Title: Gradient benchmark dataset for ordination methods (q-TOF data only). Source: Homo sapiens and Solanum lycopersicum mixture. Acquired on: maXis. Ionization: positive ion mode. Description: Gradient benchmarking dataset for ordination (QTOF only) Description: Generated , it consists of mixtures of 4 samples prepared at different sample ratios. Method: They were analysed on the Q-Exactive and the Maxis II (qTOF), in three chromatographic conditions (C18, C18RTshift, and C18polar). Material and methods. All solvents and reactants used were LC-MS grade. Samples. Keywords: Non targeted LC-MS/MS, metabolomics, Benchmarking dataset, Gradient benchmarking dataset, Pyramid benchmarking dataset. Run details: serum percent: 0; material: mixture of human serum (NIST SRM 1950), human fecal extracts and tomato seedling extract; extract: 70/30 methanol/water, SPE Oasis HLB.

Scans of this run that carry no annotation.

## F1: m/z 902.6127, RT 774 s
strong (>30%): 492.3107 493.3136
medium (5-30%): 339.2700 357.2779 321.2569
weak (<5%): 340.2711 494.3118 358.2782 201.1623 236.0925 884.6014

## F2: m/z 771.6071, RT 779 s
strong (>30%): 385.2709
medium (5-30%): 409.3281 386.2737 357.2783 358.2807 410.3307
weak (<5%): 387.2769 769.5188

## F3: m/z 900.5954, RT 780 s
strong (>30%): 508.3059 355.2615 864.5817 509.3080 309.2571
medium (5-30%): 357.2766 865.5856 492.3125 337.2531 711.5285 356.2664 245.1489 340.2688 279.2290 493.3123 339.2656 310.2503 866.5854 338.2571 900.5998 247.1788 712.5496

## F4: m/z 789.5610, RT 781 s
strong (>30%): 789.5657
medium (5-30%): 184.0732 403.2810 397.2693 295.1501 771.5489
weak (<5%): 787.5400 629.5601 405.3295 195.0682 786.5330 772.5507 381.1918 415.2671 296.1581 405.2996 165.0506 165.0951 496.3036 404.2835 347.1693 787.6074

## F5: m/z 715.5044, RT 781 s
strong (>30%): 715.5110 435.2752
medium (5-30%): 436.2717 713.5050 433.2495 437.2844 341.1671 399.2517 357.2755 161.1313 375.2465 223.0948 340.1628 367.3286 712.5233 262.2521 250.0449 218.0577 309.1862 271.0979 217.0464 435.1938

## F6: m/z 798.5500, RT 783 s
strong (>30%): 538.5201 539.5279
medium (5-30%): 312.2872 540.5302 184.0750 294.2841 798.5389 362.3013 151.0721 795.5693
weak (<5%): 209.0724 340.2956 367.1597 285.1791 313.2629 410.3260 416.2744 309.1601 357.1753 520.4982 795.4628 237.1006

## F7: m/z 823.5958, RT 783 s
strong (>30%): 395.2931 413.3064 357.2816 396.2996
medium (5-30%): 560.5109 431.3256 415.3225 377.2885 787.5927 820.5183 414.3100 193.0854 358.2795 357.2394 109.1017 233.1484 283.0124 821.5439 161.1334 437.1930 788.5822 821.4721

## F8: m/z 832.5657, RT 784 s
strong (>30%): 313.2728 422.3253
medium (5-30%): 672.4946 262.2515 280.2618 314.2753 360.2304 673.4987 654.4832 404.3188 423.3273 184.0740
weak (<5%): 434.2638 832.5652 315.2787 281.2642 263.2571 674.5001 405.3181

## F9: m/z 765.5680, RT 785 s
strong (>30%): 357.2807 355.2649
medium (5-30%): 309.2570 358.2852 356.2626 337.2487 729.5473 730.5492 373.2773 215.1793 339.2728 374.2742 310.2640 338.2540 163.1493 195.1367
weak (<5%): 243.2105 403.2727 161.1362 149.1354 319.2431 147.1163

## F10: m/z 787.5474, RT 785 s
strong (>30%): 787.5510 184.0731
medium (5-30%): 395.2537 362.3026 785.4956
weak (<5%): 524.4919 186.0802 415.2849 137.0601 195.0657 363.1753 491.1481 388.1251 177.1298 121.0980 210.0271 421.2715 784.5042 785.5530

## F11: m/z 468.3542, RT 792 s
strong (>30%): 468.3569 186.0647 305.2827
medium (5-30%): 165.1019 209.0735 241.1075 251.1244
weak (<5%): 165.0786 321.1774 188.1536 205.0838 267.1178 203.1025 160.0739 243.1861

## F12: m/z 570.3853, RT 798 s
strong (>30%): 182.0496 194.0504 302.0659
medium (5-30%): 196.0654 250.1116 502.3240 570.3858 514.3214 503.3192 515.3188 183.0514 251.1134 284.0588 405.3360 303.0722 189.1641 568.4079
weak (<5%): 81.0669 514.2692 184.0453

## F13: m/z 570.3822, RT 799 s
strong (>30%): 182.0490 196.0646 194.0488 250.1117
medium (5-30%): 514.3195 570.3842 502.3218 302.0648 515.3278 251.1148 183.0529 503.3203
weak (<5%): 311.2905 184.0477 195.0457 284.0528 303.0712 568.4038 252.1123

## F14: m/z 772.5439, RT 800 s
strong (>30%): 362.3053 363.3079
medium (5-30%): 313.2720 142.0892 184.0761
weak (<5%): 314.2790 441.3767 769.5475 364.3059 770.5083

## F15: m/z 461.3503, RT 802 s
strong (>30%): 144.0794
medium (5-30%): 225.1002 224.0929 459.3382 145.0827 226.0997 403.1961 237.0905 391.2719 375.2414 347.2164 223.0825 418.2418 196.1076 79.0521 292.0823 318.2837

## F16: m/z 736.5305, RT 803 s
strong (>30%): 736.5347
medium (5-30%): 592.4356 717.5114 610.4446 342.2790
weak (<5%): 184.0750 611.4438 593.4402 177.0886 718.5170 733.5274 503.3917 320.2521 159.1173 417.3004 197.0770 460.3625 418.2899 327.1393 719.5528 480.2786 557.4639

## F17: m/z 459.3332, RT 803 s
strong (>30%): 224.0951 459.3362 144.0809
medium (5-30%): 225.0987 237.1013 223.0875 222.0829 291.0730 238.1099 226.1062
weak (<5%): 167.1035 361.2222 347.2099 121.0997 144.0523 145.0829 431.3450 442.3220 362.2340 405.2819 239.1432 432.3437

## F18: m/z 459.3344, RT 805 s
strong (>30%): 224.0948 459.3383 144.0810
medium (5-30%): 225.1004 237.1044 223.0878
weak (<5%): 431.3389 224.0400 226.1093 375.2442 238.1022 291.0749 165.0986

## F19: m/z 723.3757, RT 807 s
strong (>30%): 342.2796
medium (5-30%): 705.3611 685.4413 286.0254 343.2788 318.0566 707.3718 346.0834 706.3578 721.5264 288.0313 708.3488 258.1920 237.1103 360.2945 686.4298
weak (<5%): 180.1096 203.1667 294.2146 337.2617 195.1005 339.2964

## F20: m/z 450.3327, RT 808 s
strong (>30%): 228.1017 165.0915 450.3357 184.1130
medium (5-30%): 166.0943 203.0196 229.1027 216.0973 404.3270 182.0943 200.1076 273.2472 123.0415 137.0894 185.0092 159.0293 191.0015 230.1087 228.0564 205.0841 91.0605 404.2892

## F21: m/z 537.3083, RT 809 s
strong (>30%): 537.3074
medium (5-30%): 284.2954 256.2642 311.2914 283.2604 282.2826
weak (<5%): 262.2487 285.2971 302.3048 284.2399 274.2758 227.1779 279.1471 405.2113 291.1548 269.0265 369.2774 148.9830 95.0899 162.0990 245.1891 263.2570

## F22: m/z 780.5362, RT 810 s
strong (>30%): 184.0736 480.2787
medium (5-30%): 355.2631 309.2577 481.2812 337.2535 464.2773 342.2834 245.1552 185.0786 137.1336 261.1846
weak (<5%): 502.2483 343.2795 214.1654 175.1487 462.2662 218.2038 219.2126 369.1427 356.2639 403.3396

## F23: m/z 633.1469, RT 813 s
strong (>30%): 633.1512
medium (5-30%): 357.0647 223.0656 301.0602 358.0659 287.0030 355.0693 356.0697 286.0064 299.0624 285.0089
weak (<5%): 225.0475 227.0405 226.0449 109.1025 361.0216 359.0646 373.1028 209.0284 268.0002 300.0608 167.0565

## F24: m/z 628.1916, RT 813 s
strong (>30%): 355.0705 285.0086 223.0628 299.0613 359.0272 225.0431 356.0692
medium (5-30%): 371.0998 357.0648 224.0630 281.0529 300.0614 360.0289 266.9998 341.0171 429.0868 287.0080 167.0562 301.0627 286.0090 361.0235 227.0273

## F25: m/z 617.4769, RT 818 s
strong (>30%): 617.4705 540.0011 335.2134 558.0162
medium (5-30%): 475.9919 477.9891 455.9803 615.4601 413.9748 317.2088 336.2178 195.1029 339.2511 329.9576 337.2295 291.9391 333.9513 393.9734 148.1205 137.0954 411.9884 197.0780

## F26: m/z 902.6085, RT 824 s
strong (>30%): 492.3105
medium (5-30%): 493.3126 339.2696 357.2768 494.3220 340.2719
weak (<5%): 510.3232 866.5933 321.2555 490.2939 848.5735 884.5995

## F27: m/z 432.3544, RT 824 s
strong (>30%): 191.1062
medium (5-30%): 164.0834 189.0895 151.0739 152.0818 192.1114 203.1058 135.0805
weak (<5%): 123.1161 121.0646 190.0951 163.1114 165.0934 119.0838

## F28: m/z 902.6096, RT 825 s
strong (>30%): 492.3103 493.3140
medium (5-30%): 339.2685 357.2781 494.3185
weak (<5%): 510.3200 321.2557 340.2704 866.5909

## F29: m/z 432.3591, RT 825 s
strong (>30%): 191.1066
medium (5-30%): 164.0823 151.0757 192.1106 189.0907 152.0821
weak (<5%): 135.0810 205.1222 173.0949 190.0950 177.0910 165.0896

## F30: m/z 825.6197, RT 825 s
strong (>30%): 397.3093 398.3116
medium (5-30%): 357.2778 358.2835 399.3186
weak (<5%): 415.3137 287.1992 241.1971

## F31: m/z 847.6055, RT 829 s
strong (>30%): 847.6011
medium (5-30%): 184.0730 455.3100 191.0985 647.4194
weak (<5%): 121.0532 492.3119 195.0049 605.4070 119.0867

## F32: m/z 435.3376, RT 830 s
strong (>30%): 191.1070 151.0747
medium (5-30%): 192.1104 164.0824 190.0957 189.0884 203.1145 135.0819 123.0817 109.1025 165.0869 95.0871 177.0912 295.2943 137.0949 162.0667 152.0815
weak (<5%): 189.1281 81.0700 205.1209 149.0256 137.0613

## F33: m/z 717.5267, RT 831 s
strong (>30%): 435.2701 717.5238 715.5125
medium (5-30%): 436.2794 333.2373 417.2557 264.2635 375.2525 715.6171 121.1033 337.1847 357.2414 436.2269 657.5154
weak (<5%): 714.5030 184.0747 529.5286 415.2552 714.5444 639.5001 333.3448 209.1544

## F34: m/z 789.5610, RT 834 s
strong (>30%): 789.5622
medium (5-30%): 415.2786
weak (<5%): 184.0737 397.2749 357.2781 358.2769 416.2822 417.3005 787.5383 189.1664 433.2949 398.2656 787.4236 786.5492 364.3328 340.2714 397.2223

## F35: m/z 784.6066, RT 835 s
strong (>30%): 357.2781 184.0733
medium (5-30%): 358.2846 185.0773 339.2664
weak (<5%): 195.1378 713.5504 221.1562 321.2605

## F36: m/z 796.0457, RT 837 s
strong (>30%): 357.2762
medium (5-30%): 184.0745 358.2799 792.5842 793.5825 413.1885 342.2736 339.2626 369.3127 431.2047 415.1914 417.2030 429.1958 185.0775 137.0533 195.1364 221.1479 360.2874 538.5189 307.1870 175.1394 213.1627

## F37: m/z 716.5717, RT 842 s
strong (>30%): 264.2683
medium (5-30%): 252.2681 518.4979 265.2738 536.5009 698.5515 714.5191 713.5104 435.2684 520.5063 195.0975 417.2615 699.5668 97.0679 436.2730 506.4884 506.3999 586.3878 253.2676 237.1051 282.2715 433.2498

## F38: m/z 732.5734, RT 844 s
strong (>30%): 414.2998 415.3013
medium (5-30%): 339.2654 357.2802 215.1807 201.1637 321.2570 184.0727 340.2702 358.2825 135.1152 229.1568 203.1433 158.0830 161.1338 243.1679
weak (<5%): 278.1716 243.2119 257.1891 211.1487 416.3121 149.1308

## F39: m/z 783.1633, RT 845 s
strong (>30%): 184.0739 783.1653
medium (5-30%): 464.2823 465.2905 357.2754 201.1589 339.2675 357.0654 356.0686 358.2869 208.0696
weak (<5%): 126.0271 149.1299 185.0795 137.0948 362.3037 123.0387

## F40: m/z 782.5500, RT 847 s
strong (>30%): 184.0736 464.2820
medium (5-30%): 339.2675 465.2824 185.0734 357.2742 215.1761 362.3066
weak (<5%): 340.2725 297.2516 208.0651 175.1463 146.9809 331.2600 779.5231 233.1896 193.0810 149.1334 302.1389 462.2627 229.1574 120.0902

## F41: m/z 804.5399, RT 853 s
strong (>30%): 486.2622 504.2742 148.0044 487.2632 184.0724
medium (5-30%): 361.2463 505.2733 299.2585 506.2859 379.2639 342.2779 679.5268 804.5457 149.0052 185.0759 237.1081 486.1950 121.0977 786.5160 380.2643 768.5172 787.5306

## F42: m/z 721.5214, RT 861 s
strong (>30%): 721.5203
medium (5-30%): 718.5281 719.5264 148.9920
weak (<5%): 496.2784 607.3928 357.2350 718.4651 181.0777 552.3245 591.3363 551.3300 194.9958 489.3827

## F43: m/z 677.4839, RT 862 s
strong (>30%): 184.0737
medium (5-30%): 675.5049 309.2921 135.1191 286.1311 308.2954 233.1741 549.3051 674.4846 580.4797 155.0656 357.2797 495.2697 207.1575 243.1044 251.0656 209.1119 147.1365 195.1107 86.0919 195.1385 310.2954

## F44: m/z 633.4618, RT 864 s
strong (>30%): 633.4693 377.2640
medium (5-30%): 631.4857 333.2354 630.4993 211.0972 145.0998
weak (<5%): 125.0269 349.2331 377.2263 216.0953 175.1492 95.0885 321.2454 151.1477 293.2509

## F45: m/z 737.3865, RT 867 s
strong (>30%): 342.2789
medium (5-30%): 705.3657 318.0479 286.0250 343.2834 706.3643 346.0918 707.3676 735.4973 348.0757 306.2779
weak (<5%): 288.0267 343.2449 320.0507 342.2037 184.0749 735.5593 734.5010 344.2835 734.5707

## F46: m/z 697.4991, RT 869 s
strong (>30%): 401.2653 697.5021 264.2678 402.2686
medium (5-30%): 319.2244 282.2758 252.2693 524.5063 265.2700 695.5286 417.2642 195.0016 502.4960 149.1311 682.5560 163.1461 200.1626
weak (<5%): 522.5341 291.2198 237.1112 695.3704 125.0157

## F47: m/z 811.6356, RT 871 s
strong (>30%): 184.0732 552.5339 357.2792
medium (5-30%): 383.3264 401.3452 553.5397 326.3076 384.3296 365.3271 186.0808 809.5832 283.2406 534.5344 98.9879 357.2446 399.3378 214.0475 381.3130 195.1146 108.0913 340.3187 775.6251

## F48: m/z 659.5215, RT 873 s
strong (>30%): 659.5162 377.2671
medium (5-30%): 378.2650 495.2699 551.3258 125.0218 657.5048 339.2729 149.1296 109.1001 379.2759 439.1972 181.0862
weak (<5%): 529.4473 579.4736 351.2199 117.0706 207.1356 607.3992 101.0267 275.2383 377.2031

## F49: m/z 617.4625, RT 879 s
strong (>30%): 540.0069 195.0984 335.2168 477.9809 393.9684
medium (5-30%): 617.4633 475.9913 455.9793 331.9520 415.9817 558.0018 336.2188 181.0847 268.9874 457.9885 310.9303 373.9609 560.5271 333.9493 183.0800 615.4247 475.9469

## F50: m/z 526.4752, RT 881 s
strong (>30%): 236.2373
medium (5-30%): 237.2414 224.2382 254.2489 225.2436
weak (<5%): 121.1027 95.0875

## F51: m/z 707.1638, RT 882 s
strong (>30%): 707.1653
medium (5-30%): 663.4531 597.4765 300.0581 184.0743 287.0069 357.0680 356.0725 575.5029 223.0623 495.2738 534.5267 705.4746 361.0319 608.3924 703.4440 496.2717 705.5046 134.9820 374.1084 453.2419 225.0616

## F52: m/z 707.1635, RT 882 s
strong (>30%): 707.1702
medium (5-30%): 357.0672 361.0294 355.0687 299.0604 356.0702 225.0528 575.5047 358.0654 301.0589 551.3329 359.0293 223.0611 597.4811
weak (<5%): 300.0604 134.9823 495.2742 286.0145 454.3019 285.0068 362.0306 496.2609

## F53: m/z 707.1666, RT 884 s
strong (>30%): 707.1701
medium (5-30%): 357.0688 356.0704 355.0706 299.0615 223.0642 285.0074 361.0273
weak (<5%): 359.0271 301.0602 358.0672 360.0304 286.0094 300.0626 225.0454 373.0993 287.0049 224.0642 431.0876 281.0520 362.0245 227.0416

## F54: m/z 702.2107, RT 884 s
strong (>30%): 355.0694 299.0612 359.0290 223.0636 285.0092 356.0708
medium (5-30%): 225.0426 371.1013 429.0894 281.0508 357.0675 360.0299 300.0644 341.0177 361.0240 224.0635 167.0540 297.0814 430.0885 372.1030 267.0003 301.0610

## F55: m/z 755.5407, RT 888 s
strong (>30%): 184.0722 755.5459
medium (5-30%): 753.5309 165.1000
weak (<5%): 151.0761 417.2592 185.0751 653.5084 393.2556 347.1837 107.0845 695.5201 166.0939 307.2786 134.0995 255.1570 223.0933 211.0869 205.1211 499.3280

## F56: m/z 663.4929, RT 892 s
strong (>30%): 663.4897 495.2669
medium (5-30%): 660.5214 551.3304 439.2008 607.3924 421.2658 359.2555 576.4559 496.2697 661.5263 440.2043 608.3974 360.2686 552.3284 383.1412 384.1557 422.2718 377.2801 577.4645 179.0681 323.2556

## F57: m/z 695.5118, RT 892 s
strong (>30%): 695.5193
medium (5-30%): 415.2480 401.2689 317.2093 395.2490 416.2520
weak (<5%): 313.2097 323.2537 135.0829 692.5356 693.5126 402.2727 313.1789 137.0470 524.5120 593.4569 95.0621 125.0241 279.1564 211.1009 355.0679 356.2670

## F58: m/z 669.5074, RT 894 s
strong (>30%): 355.2616 669.5060 309.2573 337.2547
medium (5-30%): 245.1497 373.2325 227.1416 215.1819 319.2499 213.1632 191.1788 667.5128 373.2699 321.2409 307.2292 327.2698 203.1787 121.1027 201.1631 111.1127 667.3947 147.1145

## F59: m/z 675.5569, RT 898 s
strong (>30%): 357.2776
medium (5-30%): 358.2811 355.2600 221.1547 247.1677 377.2654 275.1999 215.1794 673.4982 195.1379 184.0718 149.1351 339.2626 175.1472 309.2567 265.2530 161.1328 321.2617
weak (<5%): 203.1817 211.1469 109.1023 207.1393

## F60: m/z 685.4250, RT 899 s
strong (>30%): 403.2814 655.4616 413.2535 575.5043 576.5041 169.0273 656.4706
medium (5-30%): 414.2397 625.5146 237.1156 624.4934 196.0630 209.0771 195.0713 195.0033 317.1738 101.0592 281.1385 599.5383 117.0709 427.2534 91.0565
